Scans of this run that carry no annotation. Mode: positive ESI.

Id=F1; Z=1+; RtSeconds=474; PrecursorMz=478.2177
* [112.1116,100]
* [350.3045,42]
* [478.2154,12]
* [238.2160,9]
* [351.3080,8]
* [113.1149,6]
* [332.2942,4]

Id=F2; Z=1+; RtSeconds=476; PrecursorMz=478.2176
* [112.1116,100]
* [350.3042,50]
* [478.2137,16]
* [238.2158,8]
* [332.2938,5]

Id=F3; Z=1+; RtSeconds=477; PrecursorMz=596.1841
* [578.3970,100]
* [312.2142,91]
* [309.2435,77]
* [327.0838,58]
* [66.9611,46]
* [424.4846,45]
* [135.0366,43]
* [119.8586,42]
* [184.0725,41]
* [455.7418,40]

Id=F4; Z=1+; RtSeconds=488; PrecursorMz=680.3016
* [534.3774,100]
* [282.2054,65]
* [552.3934,62]
* [516.3666,58]
* [438.1127,57]
* [680.2932,42]
* [184.0730,34]
* [322.2368,30]
* [310.1989,29]
* [156.1014,26]

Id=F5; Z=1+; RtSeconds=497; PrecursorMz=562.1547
* [544.3243,100]
* [186.1128,66]
* [270.1350,26]
* [84.8805,24]
* [195.8343,24]
* [156.1024,24]
* [116.1108,23]
* [89.1051,21]
* [214.0592,21]

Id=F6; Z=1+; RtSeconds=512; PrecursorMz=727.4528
* [695.4235,100]
* [727.4568,45]
* [677.4131,27]
* [696.4265,15]
* [405.2741,6]
* [659.3983,5]
* [678.4115,5]
* [184.0738,4]
* [709.4323,4]
* [387.2646,3]

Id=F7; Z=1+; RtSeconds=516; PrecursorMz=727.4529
* [695.4241,100]
* [677.4123,26]
* [696.4240,10]
* [405.2746,10]
* [530.3457,9]
* [387.2644,6]
* [659.4008,5]
* [531.3489,5]
* [513.3364,5]
* [512.3333,3]

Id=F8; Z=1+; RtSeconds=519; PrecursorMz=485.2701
* [285.2417,100]
* [485.2712,29]
* [139.0151,20]
* [213.0518,8]
* [405.2386,5]
* [286.2450,3]

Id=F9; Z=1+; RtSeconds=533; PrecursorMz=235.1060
* [235.1058,100]
* [151.0387,57]
* [111.0533,23]
* [152.0420,2]

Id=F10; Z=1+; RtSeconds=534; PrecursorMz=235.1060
* [235.1056,100]
* [151.0386,45]
* [111.0532,17]

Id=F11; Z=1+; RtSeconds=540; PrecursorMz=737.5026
* [737.5004,100]
* [184.0726,1]

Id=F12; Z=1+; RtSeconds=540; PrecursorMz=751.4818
* [751.4809,100]
* [679.4587,15]
* [184.0730,7]
* [680.4581,5]
* [163.1114,2]
* [253.8019,1]
* [238.1936,1]
* [703.8521,1]
* [702.9263,1]
* [505.7133,1]

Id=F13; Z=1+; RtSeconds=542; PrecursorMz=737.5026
* [737.5004,100]
* [737.6125,3]
* [737.6630,3]

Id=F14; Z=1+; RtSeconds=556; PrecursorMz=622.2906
* [524.3121,100]
* [622.2834,21]
* [506.3030,8]
* [604.2749,4]

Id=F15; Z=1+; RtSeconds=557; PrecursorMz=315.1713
* [315.1708,100]
* [170.0855,82]
* [154.1084,45]
* [171.0890,6]
* [186.1648,4]
* [114.9611,4]
* [155.1120,3]
* [153.1022,3]

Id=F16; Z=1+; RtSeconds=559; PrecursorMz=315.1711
* [315.1701,100]
* [170.0853,64]
* [154.1082,35]
* [186.1644,3]
* [283.1138,3]
* [153.1020,3]
* [114.9609,3]

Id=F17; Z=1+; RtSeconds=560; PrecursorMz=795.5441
* [795.5417,100]
* [795.7242,3]
* [795.6672,3]

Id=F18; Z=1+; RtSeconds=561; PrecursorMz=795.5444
* [795.5415,100]
* [795.6697,4]
* [795.7237,3]

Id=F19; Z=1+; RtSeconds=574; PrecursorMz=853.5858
* [853.5817,100]
* [184.0727,1]

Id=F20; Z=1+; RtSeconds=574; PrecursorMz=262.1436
* [262.1429,100]
* [262.0739,11]
* [261.0693,10]

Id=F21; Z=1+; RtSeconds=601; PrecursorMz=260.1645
* [260.1641,100]
* [240.0568,3]
* [244.0506,3]
* [216.0564,2]
* [204.1092,1]
* [245.1310,1]
* [248.0612,1]
* [245.0955,1]

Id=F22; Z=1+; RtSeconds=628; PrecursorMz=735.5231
* [735.5209,100]
* [735.6321,4]
* [735.6842,3]

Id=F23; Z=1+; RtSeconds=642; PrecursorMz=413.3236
* [413.3228,100]
* [413.1816,17]
* [413.1294,12]
* [412.1722,1]

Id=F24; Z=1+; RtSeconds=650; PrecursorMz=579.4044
* [579.4078,100]
* [215.1791,43]
* [257.1892,42]
* [487.3561,41]
* [213.1632,37]
* [133.1008,35]
* [121.1007,33]
* [147.1165,30]
* [109.1008,30]
* [231.1738,30]

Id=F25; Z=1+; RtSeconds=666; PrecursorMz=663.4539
* [663.4634,100]
* [607.3585,5]
* [105.0760,4]
* [253.8798,4]
* [456.3872,4]
* [459.3753,4]
* [501.6554,4]
* [309.7144,4]
* [86.8707,4]
* [533.2542,4]

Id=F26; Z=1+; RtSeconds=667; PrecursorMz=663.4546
* [663.4563,100]
* [141.0090,6]
* [57.9701,6]
* [359.3616,6]
* [659.5627,6]
* [151.9007,6]
* [419.8925,5]
* [645.7057,5]
* [363.9733,5]
* [115.9615,5]

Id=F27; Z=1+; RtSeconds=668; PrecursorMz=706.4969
* [495.2654,100]
* [453.2125,66]
* [551.3251,59]
* [523.2964,56]
* [454.2207,56]
* [580.3555,51]
* [564.2636,50]
* [327.0776,48]
* [443.3324,40]
* [579.3569,37]

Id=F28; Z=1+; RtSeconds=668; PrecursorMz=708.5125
* [551.3267,100]
* [495.2645,98]
* [607.3898,35]
* [439.2031,7]
* [663.4523,4]
* [497.2767,3]
* [553.3341,3]

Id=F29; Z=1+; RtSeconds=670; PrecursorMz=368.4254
* [368.4240,100]
* [368.1081,54]
* [367.1004,3]

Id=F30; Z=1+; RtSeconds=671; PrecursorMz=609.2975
* [609.2937,100]
* [549.2741,94]
* [548.2723,8]
* [547.2650,7]
* [329.2292,5]
* [594.2729,5]
* [577.2664,3]
* [459.2162,3]

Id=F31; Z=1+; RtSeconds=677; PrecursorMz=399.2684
* [385.1430,100]

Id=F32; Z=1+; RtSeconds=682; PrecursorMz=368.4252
* [368.4239,100]
* [368.1092,11]

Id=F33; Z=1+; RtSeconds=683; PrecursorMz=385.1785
* [385.1763,100]
* [343.2627,1]

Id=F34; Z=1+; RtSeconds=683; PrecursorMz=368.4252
* [368.4237,100]
* [368.1092,7]

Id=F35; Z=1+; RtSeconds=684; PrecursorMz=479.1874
* [474.1812,100]
* [451.1649,78]
* [260.1055,77]
* [246.0905,65]
* [274.1219,52]
* [456.1704,34]
* [316.1684,29]
* [261.1137,28]
* [395.1177,25]
* [479.1832,22]

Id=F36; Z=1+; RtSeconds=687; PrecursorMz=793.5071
* [793.4987,100]
* [481.2744,23]
* [535.3145,16]
* [531.3773,14]
* [497.3639,6]
* [411.1345,6]
* [605.9739,6]
* [470.7921,5]
* [725.2172,5]
* [485.2229,5]

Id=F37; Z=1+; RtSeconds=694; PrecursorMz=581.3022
* [566.2780,100]
* [581.2985,36]
* [549.2712,4]
* [565.2727,4]

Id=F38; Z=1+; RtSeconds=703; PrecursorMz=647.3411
* [647.3387,100]
* [527.3871,4]
* [560.4242,4]
* [421.2642,2]
* [407.2475,2]
* [629.4453,1]
* [567.3801,1]
* [514.4248,1]
* [101.9075,1]
* [285.7195,1]

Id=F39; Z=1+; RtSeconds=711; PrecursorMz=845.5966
* [845.5922,100]
* [510.1285,1]
* [775.7689,1]
* [303.7555,1]
* [149.9890,1]
* [164.9344,1]
* [339.7278,1]
* [182.7928,1]

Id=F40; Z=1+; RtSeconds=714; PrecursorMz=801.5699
* [801.5665,100]
* [104.1060,1]

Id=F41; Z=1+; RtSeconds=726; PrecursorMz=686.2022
* [361.0252,100]
* [359.0273,82]
* [239.0943,47]
* [360.0277,46]
* [91.0569,40]
* [357.0671,32]
* [167.0548,32]
* [225.0424,29]
* [355.0686,26]
* [299.0609,20]

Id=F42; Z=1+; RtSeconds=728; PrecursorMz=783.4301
* [555.2193,100]
* [783.4271,46]
* [556.2224,23]
* [270.9853,10]
* [273.1795,9]
* [329.0272,5]

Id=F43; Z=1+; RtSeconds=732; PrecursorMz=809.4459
* [555.2188,100]
* [809.4405,91]
* [581.2345,66]
* [270.9856,15]
* [329.0277,10]
* [299.1942,8]
* [273.1797,7]
* [556.2207,5]
* [582.2341,4]

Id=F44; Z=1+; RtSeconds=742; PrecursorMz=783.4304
* [555.2190,100]
* [783.4265,49]
* [556.2221,19]
* [270.9852,10]
* [273.1793,9]
* [329.0269,5]

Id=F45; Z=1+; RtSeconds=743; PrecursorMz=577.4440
* [577.4449,100]
* [405.2244,19]
* [325.1625,10]
* [447.3065,5]
* [479.5104,5]
* [95.0856,4]
* [195.0987,4]
* [383.2425,4]
* [426.7370,3]
* [503.8076,3]

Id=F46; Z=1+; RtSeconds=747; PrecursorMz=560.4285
* [560.4318,100]
* [334.2335,20]
* [320.2219,11]
* [338.2350,6]
* [348.2520,4]
* [269.2484,4]
* [214.0660,3]
* [552.3048,3]
* [529.8149,3]
* [451.2354,3]

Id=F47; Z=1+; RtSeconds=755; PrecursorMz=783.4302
* [555.2191,100]
* [783.4268,58]
* [270.9856,10]
* [273.1793,8]
* [329.0257,5]

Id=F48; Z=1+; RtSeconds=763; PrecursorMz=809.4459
* [555.2189,100]
* [809.4398,95]
* [581.2348,79]
* [270.9857,20]
* [299.1951,12]
* [329.0273,11]
* [273.1798,9]
* [494.8204,5]
* [283.7460,4]
* [122.0426,3]

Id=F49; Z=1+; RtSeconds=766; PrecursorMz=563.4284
* [563.4289,100]
* [311.1458,11]
* [334.2342,2]
* [335.2377,2]
* [312.1484,1]

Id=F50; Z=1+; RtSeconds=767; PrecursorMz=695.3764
* [659.3984,100]
* [657.4005,52]
* [311.2931,12]
* [309.2788,10]
* [621.4288,9]
* [645.3795,8]
* [623.4258,8]
* [227.2006,6]
* [310.2823,5]
* [643.3777,4]

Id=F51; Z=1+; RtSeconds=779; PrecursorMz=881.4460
* [603.2194,100]
* [605.2344,72]
* [881.4427,64]
* [270.9854,30]
* [323.1954,17]
* [321.1801,15]
* [329.0267,15]
* [604.2223,8]
* [288.9971,5]
* [606.2347,5]

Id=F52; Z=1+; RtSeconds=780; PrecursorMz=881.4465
* [603.2193,100]
* [605.2351,68]
* [881.4435,68]
* [270.9855,26]
* [604.2227,22]
* [606.2390,16]
* [329.0269,16]
* [323.1949,15]
* [321.1790,13]
* [288.9974,5]

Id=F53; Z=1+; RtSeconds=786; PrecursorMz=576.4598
* [576.4628,100]
* [334.2347,15]
* [136.1711,1]
* [352.2439,1]
* [144.9365,1]
* [459.2071,1]
* [285.3559,1]
* [74.1048,1]
* [492.4243,1]
* [86.8899,1]

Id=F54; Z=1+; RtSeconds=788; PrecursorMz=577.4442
* [577.4440,100]
* [325.1614,12]
* [334.2347,5]
* [335.2371,2]
* [326.1654,2]
* [405.2240,1]
* [447.3102,1]

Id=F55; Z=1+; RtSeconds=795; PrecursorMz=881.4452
* [603.2192,100]
* [605.2341,81]
* [881.4424,79]
* [270.9847,24]
* [329.0263,18]
* [321.1784,14]
* [323.1950,14]
* [579.2145,9]
* [118.9920,4]
* [65.0786,4]

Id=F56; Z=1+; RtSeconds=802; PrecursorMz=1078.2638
* [1078.2632,100]
* [264.0440,22]
* [266.9440,17]
* [961.1860,14]
* [241.1601,14]
* [78.0026,14]
* [199.0282,13]
* [81.0506,13]
* [87.0876,13]

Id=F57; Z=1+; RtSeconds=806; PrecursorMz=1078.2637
* [1072.6373,100]
* [916.9938,97]
* [1063.9929,88]
* [102.0161,87]
* [538.3007,84]
* [330.3518,84]
* [389.2145,83]
* [669.4477,82]
* [665.5579,82]
* [462.6952,77]

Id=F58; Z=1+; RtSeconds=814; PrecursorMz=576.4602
* [576.4626,100]
* [348.2495,24]
* [334.2398,15]
* [352.2513,9]
* [124.0061,2]
* [370.3818,2]
* [243.9769,1]
* [233.1378,1]
* [474.0606,1]
* [63.9921,1]

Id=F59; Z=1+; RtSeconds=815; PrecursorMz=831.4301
* [555.2189,100]
* [831.4266,72]
* [603.2189,61]
* [270.9850,21]
* [556.2218,17]
* [604.2209,14]
* [321.1790,12]
* [329.0263,12]
* [273.1789,9]
* [288.9946,3]

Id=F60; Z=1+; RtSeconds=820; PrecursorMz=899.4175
* [831.4264,100]
* [555.2189,52]
* [603.2186,36]
* [321.1778,10]
* [270.9868,7]
* [83.9505,4]
* [428.0581,4]
* [714.4572,4]
* [570.7363,4]
* [878.2101,4]

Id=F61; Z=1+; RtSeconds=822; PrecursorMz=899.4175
* [831.4263,100]
* [555.2185,69]
* [603.2195,35]
* [270.9842,11]
* [345.0202,9]
* [321.1784,7]
* [148.9237,6]
* [232.9454,6]
* [241.1780,4]
* [71.9217,4]

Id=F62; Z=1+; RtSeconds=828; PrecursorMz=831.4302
* [555.2188,100]
* [831.4266,76]
* [603.2184,66]
* [270.9849,22]
* [556.2226,18]
* [604.2224,15]
* [329.0266,12]
* [321.1793,12]
* [273.1786,10]
* [288.9947,4]

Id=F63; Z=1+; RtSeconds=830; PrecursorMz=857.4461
* [555.2186,100]
* [857.4423,49]
* [629.2336,20]
* [270.9851,12]
* [347.1934,11]
* [329.0265,9]
* [273.1802,3]
* [581.2310,3]

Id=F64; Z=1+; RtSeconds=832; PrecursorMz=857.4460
* [555.2189,100]
* [857.4415,46]
* [629.2354,22]
* [270.9856,15]
* [347.1947,10]
* [329.0269,8]
* [556.2199,5]
* [273.1786,4]

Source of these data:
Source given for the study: environmental samples
MS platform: LTQ Orbitrap Elite
Site: Imperial Beach
Setting: surf zone
Material: seawater or river water
Extract: PPL solid-phase extraction
Method: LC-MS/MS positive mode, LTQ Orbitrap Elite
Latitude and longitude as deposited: 32.58 N, 117.13 W
Project: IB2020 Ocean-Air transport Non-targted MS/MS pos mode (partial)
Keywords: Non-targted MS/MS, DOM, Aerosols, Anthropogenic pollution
